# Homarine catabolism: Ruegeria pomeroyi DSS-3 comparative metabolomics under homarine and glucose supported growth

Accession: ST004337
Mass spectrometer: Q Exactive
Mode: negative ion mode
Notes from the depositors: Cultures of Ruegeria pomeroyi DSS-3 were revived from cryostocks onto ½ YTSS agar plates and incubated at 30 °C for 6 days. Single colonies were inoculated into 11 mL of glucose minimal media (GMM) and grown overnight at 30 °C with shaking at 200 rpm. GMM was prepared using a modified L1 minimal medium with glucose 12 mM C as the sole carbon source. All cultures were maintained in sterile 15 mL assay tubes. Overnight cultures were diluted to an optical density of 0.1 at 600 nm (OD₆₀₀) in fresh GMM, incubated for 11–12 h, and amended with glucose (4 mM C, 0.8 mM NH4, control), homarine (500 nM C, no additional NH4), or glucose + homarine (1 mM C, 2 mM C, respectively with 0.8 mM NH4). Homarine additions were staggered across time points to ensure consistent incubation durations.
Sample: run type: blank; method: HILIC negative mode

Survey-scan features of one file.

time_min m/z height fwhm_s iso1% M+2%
7.75 89.0132 8.5e4 12 - -
7.75 225.0890 8.0e4 8 - -
7.75 137.0345 7.9e4 17 - -
7.75 184.0619 7.4e4 10 - -
7.75 160.0507 7.3e4 6 - -
7.75 160.0617 7.1e4 8 - -
7.75 202.0727 7.1e4 17 - -
7.75 146.0349 6.9e4 19 - -
7.75 123.9009 6.5e4 60 - -
7.75 158.0715 6.5e4 8 - -
7.75 116.0242 6.3e4 19 - -
7.75 138.0298 6.2e4 13 - -
7.75 135.0553 5.5e4 20 - -
7.75 120.0191 5.4e4 10 - -
7.75 150.0298 5.4e4 9 - -
7.75 210.0781 4.9e4 8 - -
7.75 148.0619 4.7e4 8 - -
7.75 140.0455 4.6e4 9 - -
7.75 110.0428 4.0e4 23 - -
7.75 94.0286 3.7e4 19 - -
7.76 155.9460 8.2e4 27 - -
7.76 170.9960 7.7e4 32 - -
7.76 184.0850 7.4e4 17 - -
7.76 272.8832 4.7e4 21 - -
7.76 122.0844 4.6e4 18 - -
7.78 173.9566 2.2e5 34 - -
7.78 127.0501 4.8e4 12 - -
7.79 66.0085 1.7e5 21 - -
7.79 73.0283 1.5e5 168 - -
7.79 76.9868 9.6e4 8 - -
7.79 84.0271 5.2e4 20 - -
7.79 98.0347 4.4e4 9 - -
7.81 188.0923 7.0e4 34 - -
7.83 359.1546 1.4e5 21 - -
7.83 165.0185 1.2e5 46 - -
7.83 156.9956 3.7e4 9 - -
7.84 131.0563 2.0e5 11 - -
7.84 215.0893 6.2e4 18 - -
7.84 71.0238 5.7e4 9 - -
7.84 84.0191 4.4e4 17 - -
7.84 87.0188 3.6e4 6 - -
7.86 94.0034 4.3e4 10 - -
7.86 164.0820 4.2e4 15 - -
7.86 61.0272 3.8e4 7 - -
7.86 126.0298 3.4e4 4 - -
7.87 155.0064 3.9e4 7 - -
7.87 193.0312 3.8e4 8 - -
7.90 146.0237 4.1e4 16 - -
7.92 212.9809 1.7e5 7 - -
7.92 210.9831 1.3e5 8 - -
7.92 61.0166 5.9e4 16 - -
7.93 313.0265 5.3e4 7 - -
7.93 315.0245 4.5e4 7 - -
7.95 206.1009 5.2e4 18 - -
7.95 101.0344 4.2e4 7 - -
7.96 133.0508 2.3e5 9 - -
7.96 133.0590 5.7e4 6 - -
7.96 331.8609 4.6e4 5 - -
7.96 135.0301 4.0e4 15 - -
7.98 214.0802 1.1e5 31 - -
7.98 267.0734 5.5e4 16 - -
7.98 410.8364 5.2e4 7 - -
7.98 292.1917 3.7e4 8 - -
7.99 61.0015 2.0e5 3 - -
7.99 333.8586 6.3e4 9 - -
7.99 128.0091 4.4e4 9 - -
8.01 408.8386 4.6e4 5 - -
8.02 115.0388 5.5e4 14 - -
8.06 108.9950 5.4e4 43 - -
8.06 374.1157 5.3e4 6 - -
8.07 158.8441 8.5e4 25 - -
8.07 179.8435 5.1e4 12 - -
8.07 436.8331 4.4e4 10 - -
8.09 118.0398 1.9e5 15 - -
8.09 354.8773 1.5e5 24 - -
8.10 123.0551 2.9e5 11 - -
8.10 130.0399 2.5e5 8 - -
8.10 186.0777 1.8e5 17 - -
8.10 122.0348 1.7e5 8 - -
8.10 299.6850 1.7e5 42 - -
8.10 61.0167 9.0e4 32 - -
8.10 101.0232 8.5e4 62 - -
8.10 225.0891 6.8e4 7 - -
8.10 308.6763 6.2e4 7 - -
8.10 284.7332 3.7e4 9 - -
8.12 148.0506 3.5e5 6 - -
8.12 163.0617 3.3e5 5 - -
8.12 121.0508 3.2e5 5 - -
8.12 134.0349 3.1e5 8 - -
8.12 110.0348 3.0e5 5 - -
8.12 65.9973 3.0e5 9 - -
8.12 171.0668 2.8e5 8 - -
8.12 66.0085 2.6e5 8 - -
8.12 133.0508 2.5e5 4 - -
8.12 138.0663 2.4e5 5 - -
8.12 150.0663 2.3e5 9 - -
8.12 159.0667 2.3e5 8 - -
8.12 99.0188 2.1e5 4 - -
8.12 124.0504 2.1e5 9 - -
8.12 147.0666 2.0e5 8 - -
8.12 157.0509 2.0e5 21 - -
8.12 177.0773 1.9e5 5 - -
8.12 111.0552 1.9e5 5 - -
8.12 107.0239 1.9e5 12 - -
8.12 175.0617 1.6e5 13 - -
8.12 111.0188 1.4e5 5 - -
8.12 93.0082 1.4e5 4 - -
8.12 108.0191 1.4e5 11 - -
8.12 69.0081 1.4e5 16 - -
8.12 97.0395 1.3e5 5 - -
8.12 125.0345 1.3e5 9 - -
8.12 114.0185 1.2e5 7 - -
8.12 135.0301 1.1e5 10 - -
8.12 173.0460 9.2e4 28 - -
8.12 149.0459 9.1e4 11 - -
8.12 210.0781 9.0e4 22 - -
8.12 202.0727 8.9e4 18 - -
8.12 161.0824 8.8e4 13 - -
8.12 190.0728 8.2e4 10 - -
8.12 119.0238 8.0e4 17 - -
8.12 165.0773 7.7e4 14 - -
8.12 152.0456 7.4e4 21 - -
8.12 162.0776 7.2e4 7 - -
8.12 100.0392 7.1e4 17 - -
8.12 161.0458 6.8e4 16 - -
8.12 226.8486 6.8e4 22 - -
8.12 133.0396 6.4e4 12 - -
8.12 94.0286 6.1e4 5 - -
8.12 372.1177 5.5e4 6 - -
8.12 185.0824 5.2e4 25 - -
8.12 184.0621 5.2e4 7 - -
8.12 154.0863 4.5e4 8 - -
8.14 360.8714 1.5e5 26 - -
8.15 174.9059 1.2e5 32 - -
8.15 244.1162 6.3e4 5 - -
8.17 216.8976 1.9e5 29 - -
8.17 61.9981 1.2e5 15 - -
8.17 61.0359 1.1e5 25 - -
8.17 324.0423 7.8e4 18 - -
8.17 220.7663 6.7e4 47 - -
8.17 201.0775 5.9e4 11 - -
8.17 226.7606 4.8e4 10 - -
8.17 133.0589 4.3e4 12 - -
8.18 180.8413 3.3e5 25 - -
8.18 131.0352 2.5e5 20 - -
8.18 220.8936 2.3e5 24 - -
8.18 222.7643 1.9e5 42 - -
8.18 307.6773 8.0e4 39 - -
8.18 162.8401 7.7e4 26 - -
8.18 431.1870 6.9e4 23 - -
8.18 216.0884 6.2e4 11 - -
8.18 300.6839 3.6e4 12 - -
8.20 157.0115 4.1e4 11 - -
8.20 123.8728 4.0e4 12 - -
8.22 224.7623 1.4e5 37 - -
8.22 242.9919 1.2e5 14 - -
8.22 326.0404 9.9e4 21 - -
8.23 61.0006 2.8e5 41 - -
8.23 160.8421 1.7e5 25 - -
8.23 253.8835 1.5e5 43 - -
8.23 240.9938 1.2e5 11 - -
8.23 304.6802 1.2e5 39 - -
8.23 283.6373 3.5e4 8 - -
8.25 184.8221 2.8e5 36 - -
8.25 180.8262 2.6e5 35 - -
8.25 239.1398 6.1e4 59 - -
8.25 181.8416 4.6e4 15 - -
8.26 100.9449 1.3e5 94 - -
8.26 150.0298 3.8e4 7 - -
8.28 102.0548 1.2e5 108 - -
8.28 90.9701 7.1e4 28 - -
8.31 256.0859 3.4e4 8 - -
8.33 306.6781 7.8e4 41 - -
8.33 107.0370 4.4e4 8 - -
8.34 176.9039 1.5e5 28 - -
8.34 198.7984 5.7e4 13 - -
8.36 460.7812 4.9e4 10 - -
8.38 169.8487 1.0e5 43 - -
8.38 77.9683 9.0e4 92 - -
8.38 87.0187 4.2e4 13 - -
8.41 290.0067 6.5e4 31 - -
8.42 61.0160 1.1e5 17 - -
8.42 96.9836 9.9e4 104 - -
8.42 115.0057 6.1e4 27 - -
8.42 115.0389 4.8e4 6 - -
8.44 255.8814 1.5e5 36 - -
8.44 302.6823 1.0e5 16 - -
8.44 473.2825 5.7e4 30 - -
8.46 93.0333 2.0e5 36 - -
8.46 108.0190 1.0e5 7 - -
8.46 92.0493 8.2e4 34 - -
8.46 167.8507 7.7e4 46 - -
8.46 190.0726 7.2e4 17 - -
8.46 94.0286 5.6e4 5 - -
8.46 119.0238 4.6e4 7 - -
8.47 256.8787 1.1e5 43 - -
8.47 61.0262 5.5e4 38 - -
8.49 214.0801 1.5e5 62 - -
8.49 80.0105 7.3e4 53 - -
8.50 331.8610 9.4e4 22 - -
8.50 129.0910 9.0e4 20 - -
8.50 74.0235 8.4e4 62 - -
8.50 226.8458 5.6e4 38 - -
8.52 120.0555 3.0e5 9 - -
8.52 131.0353 2.9e5 8 - -
8.52 107.0432 2.6e5 8 - -
8.52 66.0085 2.1e5 8 - -
8.52 133.0508 2.1e5 9 - -
8.52 118.0399 2.0e5 9 - -
8.52 157.0509 1.9e5 10 - -
8.52 123.0552 1.9e5 51 - -
8.52 124.0505 1.8e5 13 - -
8.52 173.0823 1.3e5 8 - -
8.52 410.8364 1.1e5 17 - -
8.52 93.0081 1.0e5 13 - -
8.52 198.0779 9.7e4 9 - -
8.52 90.0085 9.0e4 11 - -
8.52 200.0936 7.4e4 14 - -
8.52 76.9868 6.2e4 8 - -
8.52 116.0242 5.0e4 13 - -
8.52 133.0396 5.0e4 24 - -
8.52 135.0553 3.7e4 6 - -
8.54 154.9463 1.8e5 9 - -
8.54 187.0617 6.9e4 12 - -
8.54 216.0883 6.0e4 8 - -
8.54 161.0822 5.7e4 13 - -
8.54 210.0783 5.3e4 9 - -
8.54 119.0603 5.0e4 10 - -
8.54 112.0140 4.7e4 27 - -
8.54 283.6373 4.6e4 40 - -
8.54 135.0302 4.4e4 9 - -
8.54 161.0456 4.0e4 6 - -
8.55 141.0004 8.2e4 58 - -
8.55 157.0113 5.7e4 10 - -
8.55 290.0067 5.5e4 9 - -
8.55 274.8662 4.9e4 11 - -
8.55 281.2485 4.1e4 22 - -
8.57 100.9844 1.1e5 112 - -
8.57 67.0289 7.8e4 50 - -
8.57 221.1542 3.9e4 11 - -
8.57 72.9918 3.7e4 6 - -
8.58 408.8386 9.7e4 15 - -
8.58 72.0078 6.0e4 116 - -
8.58 127.0502 5.0e4 19 - -
8.58 154.0863 4.3e4 16 - -
8.60 210.0589 1.7e5 25 - -
8.60 138.0186 5.1e4 50 - -
8.62 165.0772 7.5e4 13 - -
8.62 355.0482 5.8e4 9 - -
8.65 174.9538 9.9e4 9 - -
8.65 357.0462 6.0e4 8 - -
8.66 194.9392 1.0e5 14 - -
8.66 310.9020 8.2e4 11 - -
8.66 178.8145 7.2e4 6 - -
8.66 155.9460 5.5e4 9 - -
8.66 61.0262 4.4e4 11 - -
8.66 94.0286 4.4e4 9 - -
8.68 173.9566 1.2e5 14 - -
8.68 176.8166 5.4e4 7 - -
8.68 228.0695 4.4e4 16 - -
8.69 96.9762 3.3e5 250 - -
8.69 61.0018 9.7e4 14 - -
8.69 259.7313 9.4e4 7 - -
8.69 108.9951 3.8e4 9 - -
8.71 61.0167 1.1e5 4 - -
8.71 128.0090 1.0e5 43 - -
8.71 175.0206 9.2e4 11 - -
8.71 257.7336 9.2e4 6 - -
8.71 138.8742 8.9e4 10 - -
8.71 156.9432 6.2e4 6 - -
8.71 215.7809 6.2e4 9 - -
8.71 115.0025 4.8e4 20 - -
8.71 135.0553 4.0e4 28 - -
8.73 112.9844 1.9e5 287 - -
8.73 213.7833 1.2e5 8 - -
8.73 136.8765 7.9e4 8 - -
8.73 123.9009 6.4e4 12 - -
8.73 292.8915 4.7e4 12 - -
8.74 98.9478 3.2e5 30 - -
8.74 136.0119 1.0e5 12 - -
8.74 89.0133 6.7e4 8 - -
8.74 235.9532 6.5e4 15 - -
8.74 211.7857 5.1e4 9 - -
8.76 289.9084 3.5e4 40 - -
8.77 189.0155 5.5e4 11 - -
8.77 304.9333 4.3e4 10 - -
8.77 210.9977 4.1e4 12 - -
8.79 268.9014 4.0e4 12 - -
8.80 194.9053 1.2e5 31 - -
8.80 96.0554 9.3e4 26 - -
8.80 146.0714 9.0e4 9 - -
8.80 69.0081 8.2e4 5 - -
8.80 95.9749 7.3e4 63 - -
8.80 107.0369 5.3e4 9 - -
8.82 364.8890 6.9e4 12 - -
8.82 82.0479 4.8e4 13 - -
8.82 306.9304 4.4e4 9 - -
8.82 183.0670 3.5e4 8 - -
8.84 113.0345 6.1e4 17 - -
8.85 119.0602 3.8e4 9 - -
8.87 352.1254 1.2e5 15 - -
8.87 179.0341 3.7e4 10 - -
8.87 316.1488 3.5e4 9 - -
8.88 124.1207 1.4e5 17 - -
8.90 148.0506 3.3e5 19 - -
8.90 110.0348 2.8e5 6 - -
8.90 159.0667 2.4e5 18 - -
8.90 163.0616 2.2e5 19 - -
8.90 122.0348 2.2e5 12 - -
8.90 66.0085 1.8e5 6 - -
8.90 108.0191 1.6e5 4 - -
8.90 95.0238 1.6e5 24 - -
8.90 111.0188 1.3e5 7 - -
8.90 172.0618 9.3e4 13 - -
8.90 123.0188 7.6e4 8 - -
8.90 152.0455 7.1e4 38 - -
8.90 140.0455 7.0e4 11 - -
8.90 119.0238 6.9e4 27 - -
8.90 104.0241 6.8e4 21 - -
8.90 168.8354 6.6e4 22 - -
8.90 146.0349 6.4e4 37 - -
8.90 200.0936 6.3e4 30 - -
8.90 150.0298 5.6e4 6 - -
8.90 191.0932 4.3e4 11 - -
8.90 132.0193 4.2e4 20 - -
8.91 328.1685 1.4e5 21 20 43
8.91 354.1224 6.1e4 11 - -
8.91 61.0268 4.3e4 16 - -
8.91 61.0258 4.3e4 25 - -
8.93 130.9562 2.4e5 39 - -
8.93 143.0564 6.8e4 18 - -
8.93 170.9960 4.6e4 31 - -
8.94 135.8937 9.2e4 11 - -
8.94 140.9850 4.8e4 31 - -
8.94 157.0113 3.7e4 12 - -
8.96 329.1526 5.6e4 17 - -
8.96 131.0563 4.5e4 18 - -
8.96 110.0428 4.3e4 20 - -
8.96 297.0249 4.2e4 8 - -
8.96 238.1276 3.9e4 21 - -
8.96 221.1542 3.7e4 15 - -
8.97 170.8324 9.4e4 25 - -
8.97 173.8280 6.9e4 32 - -
8.97 242.0668 4.0e4 12 - -
8.99 88.9868 1.0e5 5 - -
8.99 72.9918 7.6e4 10 - -
8.99 172.8296 6.5e4 19 - -
8.99 164.0344 3.6e4 12 - -
9.00 188.0921 1.9e5 17 - -
9.00 242.1033 8.3e4 16 - -
9.00 132.8991 3.7e4 38 - -
9.00 319.0556 3.6e4 7 - -
9.00 299.0217 3.4e4 9 - -
9.02 152.8827 7.9e4 22 - -
9.02 227.0226 6.0e4 22 - -
9.02 240.0633 4.2e4 12 - -
9.02 332.9896 3.8e4 7 - -
9.02 98.0347 3.6e4 9 - -
9.02 151.0615 3.4e4 11 - -
9.04 212.9280 7.4e4 25 - -
9.04 334.9863 3.6e4 7 - -
9.04 280.0933 3.4e4 7 - -
9.05 209.9336 2.9e5 41 14 42
9.05 132.9532 9.7e4 40 - -
9.05 87.0187 4.3e4 16 - -
9.07 429.0158 6.4e4 14 - -
9.07 61.0039 3.9e4 13 - -
9.07 273.1012 3.5e4 15 - -
9.08 223.0285 1.5e5 27 - -
9.10 136.8906 2.2e5 48 - -
9.10 61.0008 1.6e5 15 - -
9.10 158.0393 3.9e4 10 - -
9.11 225.0255 1.6e5 28 - -
9.11 259.1299 4.7e4 20 - -
9.11 270.0807 4.1e4 14 - -
9.13 61.0007 1.7e5 17 - -
9.13 130.9951 1.5e5 32 - -
9.13 156.0424 8.4e4 11 - -
9.13 169.0974 6.0e4 25 - -
9.13 157.9073 5.6e4 22 - -
9.15 271.0741 2.5e5 12 - -
9.15 247.0605 4.2e4 31 - -
9.15 154.0863 3.5e4 23 - -
9.16 112.9980 1.1e5 146 - -
9.16 155.9101 8.7e4 29 - -
9.16 110.8978 6.2e4 69 - -
9.16 390.8857 3.9e4 36 - -
9.18 314.9052 1.8e5 29 18 -
9.20 187.0968 1.6e5 21 - -
9.20 336.8985 9.7e4 37 - -
9.20 287.9115 8.0e4 44 - -
9.20 364.9965 3.5e4 9 - -
9.21 299.0875 6.2e4 12 - -
9.23 133.0508 2.1e5 4 - -
9.23 123.0552 1.3e5 12 - -
9.23 125.0345 1.2e5 27 - -
9.23 313.9084 9.1e4 33 - -
9.23 383.1314 8.8e4 11 - -
9.23 161.0458 7.1e4 4 - -
9.23 173.0458 6.5e4 41 - -
